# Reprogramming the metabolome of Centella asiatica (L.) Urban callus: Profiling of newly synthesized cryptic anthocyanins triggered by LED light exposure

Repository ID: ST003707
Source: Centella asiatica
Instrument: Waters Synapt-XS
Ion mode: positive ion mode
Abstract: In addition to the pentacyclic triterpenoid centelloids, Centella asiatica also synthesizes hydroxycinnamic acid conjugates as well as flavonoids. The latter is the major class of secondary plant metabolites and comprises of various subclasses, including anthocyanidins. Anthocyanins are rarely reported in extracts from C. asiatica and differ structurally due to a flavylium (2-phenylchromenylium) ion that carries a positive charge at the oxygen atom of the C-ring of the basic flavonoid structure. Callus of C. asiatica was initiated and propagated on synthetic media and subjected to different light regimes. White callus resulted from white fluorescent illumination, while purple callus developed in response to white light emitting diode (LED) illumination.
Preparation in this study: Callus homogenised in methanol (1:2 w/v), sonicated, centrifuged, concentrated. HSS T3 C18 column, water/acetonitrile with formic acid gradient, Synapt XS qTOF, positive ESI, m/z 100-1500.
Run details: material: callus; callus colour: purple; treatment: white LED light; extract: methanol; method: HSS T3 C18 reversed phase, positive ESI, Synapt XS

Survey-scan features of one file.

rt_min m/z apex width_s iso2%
15.51 199.199 3.0e2 3 -
15.51 217.120 2.5e2 2 -
15.51 599.542 3.4e2 2 -
15.51 363.240 2.5e2 3 -
15.51 711.536 2.2e2 2 -
15.51 319.249 3.8e2 7 -
15.51 360.281 2.6e2 2 -
15.52 733.534 3.6e2 10 -
15.52 385.228 2.9e2 2 -
15.53 229.159 5.5e2 25 -
15.53 242.301 3.5e2 3 -
15.53 280.119 3.0e2 9 -
15.53 277.202 5.3e2 3 -
15.53 733.556 2.4e2 2 -
15.53 599.571 2.2e2 3 -
15.54 355.314 2.6e2 1 -
15.55 711.551 3.0e2 8 -
15.55 301.096 3.2e2 3 -
15.55 207.140 3.2e2 21 -
15.55 360.271 3.1e2 11 -
15.56 498.408 3.8e2 3 -
15.56 335.250 2.9e2 5 -
15.56 269.230 3.6e2 2 -
15.57 342.128 4.5e2 12 -
15.57 199.196 2.7e2 13 -
15.57 281.264 2.3e2 3 -
15.58 230.159 4.8e2 18 -
15.58 158.108 2.7e2 13 -
15.58 519.363 2.3e2 4 -
15.58 709.519 3.6e2 4 -
15.58 280.115 2.8e2 2 -
15.58 183.138 4.2e2 9 -
15.58 267.286 2.8e2 5 -
15.58 498.393 2.8e2 2 -
15.58 158.166 2.2e2 27 -
15.59 733.540 3.0e2 4 -
15.59 297.272 2.2e2 1 -
15.59 711.533 2.2e2 2 -
15.60 357.288 3.5e2 3 -
15.60 217.123 3.4e2 13 -
15.60 283.281 2.8e2 1 -
15.60 231.147 2.1e2 5 -
15.61 653.468 3.6e2 2 -
15.61 677.941 3.0e2 3 -
15.61 301.098 2.8e2 5 -
15.61 675.472 2.2e2 1 -
15.61 680.420 2.2e2 2 -
15.61 655.936 6.3e2 2 -
15.61 631.431 4.8e2 2 -
15.61 360.334 3.8e2 1 -
15.61 677.952 3.5e2 3 -
15.61 658.417 3.4e2 2 -
15.61 576.544 2.6e2 4 -
15.61 401.319 2.2e2 1 -
15.61 636.398 5.1e2 2 -
15.61 656.424 3.8e2 2 -
15.61 631.956 3.6e2 1 -
15.61 342.129 3.5e2 6 -
15.61 360.339 2.6e2 2 -
15.61 733.514 2.4e2 5 -
15.62 636.911 4.0e2 3 -
15.62 656.447 3.7e2 2 -
15.62 653.965 3.6e2 2 -
15.62 653.453 3.3e2 3 -
15.62 209.117 2.4e2 6 -
15.62 577.558 2.2e2 8 -
15.62 609.425 7.0e2 3 -
15.62 631.446 4.4e2 3 -
15.62 612.901 3.9e2 2 -
15.62 523.398 3.3e2 2 -
15.62 207.138 2.6e2 2 -
15.62 637.401 2.2e2 3 -
15.63 355.246 5.7e2 3 -
15.63 614.876 4.4e2 3 -
15.63 396.279 4.4e2 2 -
15.63 577.567 2.6e2 3 -
15.63 524.354 2.5e2 2 -
15.63 614.385 7.6e2 3 -
15.63 592.369 7.5e2 2 -
15.63 587.413 7.4e2 3 -
15.63 548.834 4.5e2 1 -
15.63 558.446 2.8e2 2 -
15.63 593.373 2.8e2 3 -
15.63 581.366 2.7e2 1 -
15.63 733.535 3.0e2 5 -
15.63 301.092 2.8e2 7 -
15.64 565.397 7.6e2 2 -
15.64 592.863 5.5e2 3 -
15.64 404.373 4.7e2 2 -
15.64 492.429 4.3e2 2 -
15.64 537.340 3.3e2 3 -
15.64 226.114 2.9e2 2 -
15.64 579.401 2.4e2 3 -
15.64 448.396 4.9e2 2 -
15.64 404.368 4.3e2 3 -
15.64 546.859 3.7e2 3 -
15.64 544.374 3.0e2 3 -
15.64 499.361 2.3e2 4 -
15.64 543.881 5.2e2 3 -
15.64 225.153 3.5e2 14 -
